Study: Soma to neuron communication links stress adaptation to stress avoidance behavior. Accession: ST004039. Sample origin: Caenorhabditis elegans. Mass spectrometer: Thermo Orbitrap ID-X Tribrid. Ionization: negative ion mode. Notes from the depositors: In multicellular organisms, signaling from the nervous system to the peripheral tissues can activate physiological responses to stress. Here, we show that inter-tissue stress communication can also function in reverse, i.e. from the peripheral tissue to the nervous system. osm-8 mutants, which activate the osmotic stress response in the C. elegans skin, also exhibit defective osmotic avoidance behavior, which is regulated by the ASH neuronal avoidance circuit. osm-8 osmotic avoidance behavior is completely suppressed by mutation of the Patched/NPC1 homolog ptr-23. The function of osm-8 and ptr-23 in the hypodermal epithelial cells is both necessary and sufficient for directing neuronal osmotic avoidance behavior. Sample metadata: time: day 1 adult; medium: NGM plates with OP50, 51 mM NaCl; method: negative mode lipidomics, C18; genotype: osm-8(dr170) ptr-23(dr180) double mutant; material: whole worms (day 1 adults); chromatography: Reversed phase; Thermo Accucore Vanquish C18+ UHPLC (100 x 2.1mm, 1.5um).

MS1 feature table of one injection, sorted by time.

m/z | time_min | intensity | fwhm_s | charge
892.5308 | 7.46 | 1.4e5 | 8 | 1
758.5331 | 7.46 | 1.2e5 | 9 | -
314.0098 | 7.46 | 6.3e4 | 129 | -
459.1867 | 7.51 | 4.3e4 | 32 | -
918.5464 | 7.53 | 2.0e5 | 12 | 1
720.4601 | 7.53 | 1.9e5 | 8 | 1
577.2862 | 7.53 | 5.8e4 | 79 | -
513.2701 | 7.58 | 6.2e4 | 161 | -
563.2706 | 7.58 | 5.1e4 | 126 | -
415.3061 | 7.58 | 4.6e4 | 76 | -
309.1341 | 7.58 | 4.3e4 | 38 | -
757.4805 | 7.61 | 1.9e5 | 9 | -
363.1657 | 7.61 | 1.0e5 | 754 | -
889.5340 | 7.61 | 7.0e4 | 12 | -
806.4969 | 7.61 | 5.3e4 | 6 | -
543.3171 | 7.61 | 5.1e4 | 15 | -
549.2549 | 7.61 | 4.8e4 | 18 | -
353.3421 | 7.61 | 4.6e4 | 46 | -
435.1867 | 7.61 | 4.5e4 | 24 | -
968.5617 | 7.63 | 3.1e5 | 12 | -
910.5804 | 7.63 | 1.1e5 | 8 | 1
559.3120 | 7.63 | 6.4e4 | 134 | -
273.9784 | 7.63 | 4.3e4 | 23 | -
401.2540 | 7.66 | 8.1e4 | 434 | -
491.2858 | 7.66 | 7.5e4 | 110 | -
301.0927 | 7.66 | 5.5e4 | 50 | -
323.1498 | 7.66 | 5.3e4 | 88 | -
455.3010 | 7.66 | 4.7e4 | 105 | -
872.5435 | 7.68 | 1.0e5 | 11 | 1
547.3122 | 7.68 | 7.6e4 | 99 | -
315.2175 | 7.68 | 6.8e4 | 90 | -
529.3014 | 7.68 | 6.3e4 | 140 | -
886.5018 | 7.68 | 5.4e4 | 8 | -
353.3057 | 7.68 | 5.3e4 | 131 | -
607.3335 | 7.68 | 4.7e4 | 9 | -
551.3070 | 7.68 | 4.5e4 | 53 | -
416.0216 | 7.68 | 4.4e4 | 17 | -
788.5363 | 7.68 | 4.2e4 | 21 | -
969.5651 | 7.71 | 2.0e5 | 12 | 1
409.2956 | 7.71 | 5.4e4 | 82 | -
533.3328 | 7.71 | 4.2e4 | 35 | -
402.2211 | 7.71 | 4.2e4 | 21 | -
764.4861 | 7.74 | 1.3e5 | 8 | -
577.3228 | 7.74 | 4.7e4 | 70 | -
543.2804 | 7.74 | 4.6e4 | 29 | -
780.5173 | 7.76 | 1.2e5 | 9 | 1
758.5331 | 7.76 | 1.0e5 | 9 | -
711.4473 | 7.79 | 2.3e5 | 9 | 1
485.3116 | 7.79 | 4.4e4 | 43 | -
790.5018 | 7.81 | 1.9e5 | 9 | 1
671.5249 | 7.81 | 1.1e5 | 6 | -
814.5505 | 7.81 | 7.8e4 | 11 | -
735.4794 | 7.81 | 4.5e4 | 6 | -
748.5124 | 7.84 | 8.9e4 | 9 | -
545.2965 | 7.84 | 7.4e4 | 436 | -
762.5065 | 7.86 | 7.1e4 | 12 | -
477.3065 | 7.86 | 4.3e4 | 20 | -
764.5494 | 7.89 | 6.2e4 | 6 | -
1026.5655 | 7.89 | 5.1e4 | 15 | -
300.1168 | 7.89 | 4.2e4 | 30 | -
850.5592 | 7.91 | 3.4e5 | 9 | 1
719.4651 | 7.91 | 2.3e5 | 9 | 1
733.4810 | 7.91 | 9.5e4 | 8 | -
865.5338 | 7.91 | 9.2e4 | 17 | 1
429.2854 | 7.91 | 6.6e4 | 455 | -
531.2444 | 7.91 | 6.5e4 | 474 | -
261.1705 | 7.91 | 5.8e4 | 61 | -
478.2373 | 7.91 | 4.8e4 | 35 | -
499.3637 | 7.91 | 4.3e4 | 18 | -
944.5616 | 7.94 | 3.5e5 | 20 | 1
737.4628 | 7.94 | 1.4e5 | 8 | 1
457.2439 | 7.94 | 1.2e5 | 681 | -
575.3073 | 7.94 | 8.8e4 | 27 | -
849.5464 | 7.94 | 6.5e4 | 14 | -
331.2125 | 7.94 | 4.9e4 | 44 | -
469.2437 | 7.94 | 4.4e4 | 15 | -
869.5166 | 7.96 | 1.6e5 | 8 | 1
746.4762 | 7.96 | 6.5e4 | 6 | -
591.3021 | 7.96 | 6.2e4 | 192 | -
416.2367 | 7.96 | 5.9e4 | 143 | -
469.3530 | 7.96 | 5.4e4 | 62 | -
605.3176 | 7.96 | 5.3e4 | 139 | -
367.1758 | 7.96 | 4.3e4 | 34 | -
875.5620 | 7.99 | 7.5e4 | 11 | -
561.2914 | 7.99 | 7.4e4 | 472 | -
323.1498 | 7.99 | 5.4e4 | 126 | -
362.1898 | 7.99 | 5.0e4 | 32 | -
405.2489 | 7.99 | 4.8e4 | 152 | -
575.3435 | 8.02 | 6.6e4 | 433 | -
603.3382 | 8.02 | 5.1e4 | 23 | -
295.1548 | 8.02 | 4.9e4 | 43 | -
497.3115 | 8.02 | 4.6e4 | 18 | -
383.3163 | 8.02 | 4.4e4 | 9 | -
617.3538 | 8.02 | 4.3e4 | 11 | -
389.1449 | 8.02 | 4.2e4 | 17 | -
848.5435 | 8.04 | 1.5e5 | 15 | -
696.4599 | 8.04 | 1.3e5 | 9 | -
507.4779 | 8.04 | 1.2e5 | 23 | -
311.1499 | 8.04 | 9.8e4 | 225 | -
387.2384 | 8.04 | 7.9e4 | 436 | -
469.3166 | 8.04 | 4.9e4 | 72 | -
573.3277 | 8.04 | 4.8e4 | 20 | -
589.3590 | 8.04 | 4.6e4 | 32 | -
409.3319 | 8.04 | 4.2e4 | 55 | -
313.2019 | 8.07 | 9.8e4 | 270 | -
295.1186 | 8.07 | 6.4e4 | 597 | -
563.3071 | 8.07 | 5.9e4 | 122 | -
545.2600 | 8.07 | 5.9e4 | 330 | -
446.2473 | 8.07 | 5.2e4 | 93 | -
353.1602 | 8.09 | 6.8e4 | 227 | -
559.3483 | 8.09 | 5.3e4 | 56 | -
416.2003 | 8.09 | 4.8e4 | 49 | -
402.2211 | 8.09 | 4.6e4 | 17 | -
513.3064 | 8.09 | 4.6e4 | 78 | -
460.2628 | 8.09 | 4.3e4 | 15 | -
439.3789 | 8.12 | 2.4e5 | 9 | 1
906.5463 | 8.12 | 2.2e5 | 9 | 1
810.5279 | 8.12 | 8.7e4 | 9 | -
254.2204 | 8.12 | 5.4e4 | 64 | -
734.4756 | 8.14 | 2.2e5 | 8 | 1
316.1481 | 8.14 | 6.7e4 | 538 | -
349.1864 | 8.14 | 5.7e4 | 126 | -
633.3487 | 8.14 | 4.8e4 | 35 | -
499.3272 | 8.14 | 4.4e4 | 110 | -
784.4913 | 8.17 | 3.4e5 | 8 | 1
393.2982 | 8.17 | 2.1e5 | 8 | -
684.4599 | 8.17 | 8.1e4 | 8 | -
290.1325 | 8.17 | 6.0e4 | 152 | -
435.1868 | 8.17 | 4.9e4 | 24 | -
309.2798 | 8.17 | 4.5e4 | 93 | -
415.1605 | 8.17 | 4.4e4 | 27 | -
763.5598 | 8.19 | 1.1e5 | 8 | -
894.5462 | 8.19 | 8.2e4 | 8 | -
297.0969 | 8.19 | 4.9e4 | 17 | -
309.1342 | 8.19 | 4.4e4 | 40 | -
491.2129 | 8.19 | 4.4e4 | 24 | -
284.1219 | 8.19 | 4.4e4 | 26 | -
577.2327 | 8.22 | 7.0e4 | 6 | -
777.4703 | 8.24 | 2.2e5 | 8 | 1
780.5173 | 8.24 | 5.5e4 | 12 | -
270.2518 | 8.24 | 5.5e4 | 46 | -
439.4153 | 8.27 | 2.1e5 | 11 | 1
808.5124 | 8.27 | 4.4e4 | 9 | -
821.5888 | 8.29 | 3.1e5 | 9 | 1
920.5625 | 8.29 | 1.8e5 | 11 | 1
722.4757 | 8.29 | 1.5e5 | 9 | -
895.5321 | 8.29 | 7.7e4 | 8 | -
882.5466 | 8.29 | 6.7e4 | 11 | -
778.5018 | 8.34 | 1.8e5 | 8 | 1
759.5982 | 8.34 | 1.2e5 | 8 | -
672.4607 | 8.34 | 8.0e4 | 6 | -
766.5022 | 8.34 | 6.3e4 | 8 | -
710.4756 | 8.34 | 5.9e4 | 9 | -
267.1600 | 8.34 | 5.0e4 | 43 | -
575.2705 | 8.34 | 4.9e4 | 88 | -
334.1587 | 8.34 | 4.7e4 | 21 | -
788.5227 | 8.37 | 2.1e5 | 8 | 1
759.4974 | 8.37 | 5.1e4 | 6 | -
876.5749 | 8.42 | 1.2e5 | 9 | 1
707.4651 | 8.42 | 1.1e5 | 8 | -
750.5068 | 8.42 | 9.1e4 | 8 | 1
253.1807 | 8.42 | 4.7e4 | 18 | -
270.2154 | 8.42 | 4.6e4 | 18 | -
416.0216 | 8.42 | 4.2e4 | 50 | -
970.5774 | 8.45 | 3.0e5 | 15 | 1
577.2328 | 8.45 | 2.7e5 | 9 | 1
637.2538 | 8.45 | 1.8e5 | 9 | 1
891.5497 | 8.45 | 7.6e4 | 12 | -
543.3172 | 8.45 | 4.3e4 | 38 | -
684.4602 | 8.47 | 2.5e5 | 8 | 1
874.5594 | 8.47 | 1.0e5 | 11 | 1
439.3788 | 8.47 | 5.6e4 | 23 | -
545.3327 | 8.47 | 5.1e4 | 154 | -
467.3374 | 8.47 | 5.0e4 | 8 | -
792.5181 | 8.47 | 4.9e4 | 9 | -
888.5175 | 8.47 | 4.8e4 | 9 | -
477.3065 | 8.47 | 4.6e4 | 38 | -
383.3162 | 8.47 | 4.2e4 | 24 | -
313.0783 | 8.50 | 2.8e5 | 9 | -
314.0776 | 8.50 | 5.8e4 | 8 | -
573.3277 | 8.50 | 4.8e4 | 21 | -
758.5331 | 8.52 | 2.0e5 | 9 | 1
297.0470 | 8.52 | 1.0e5 | 9 | -
315.0752 | 8.52 | 4.4e4 | 6 | -
253.1443 | 8.55 | 1.6e5 | 655 | -
337.3111 | 8.55 | 7.7e4 | 8 | -
420.2317 | 8.55 | 5.2e4 | 29 | -
840.5655 | 8.57 | 3.7e5 | 35 | 1
883.5312 | 8.57 | 1.7e5 | 9 | 1
469.3893 | 8.57 | 1.0e5 | 9 | -
648.4451 | 8.60 | 1.1e5 | 8 | 1
882.5466 | 8.60 | 8.8e4 | 9 | -
770.4966 | 8.60 | 8.7e4 | 6 | -
257.2395 | 8.60 | 6.8e4 | 306 | -
758.4970 | 8.60 | 6.2e4 | 6 | -
396.2175 | 8.60 | 5.7e4 | 6 | -
301.0927 | 8.60 | 5.1e4 | 41 | -
672.4602 | 8.62 | 1.5e5 | 14 | 1
367.3578 | 8.62 | 9.4e4 | 50 | -
709.4808 | 8.62 | 8.1e4 | 14 | -
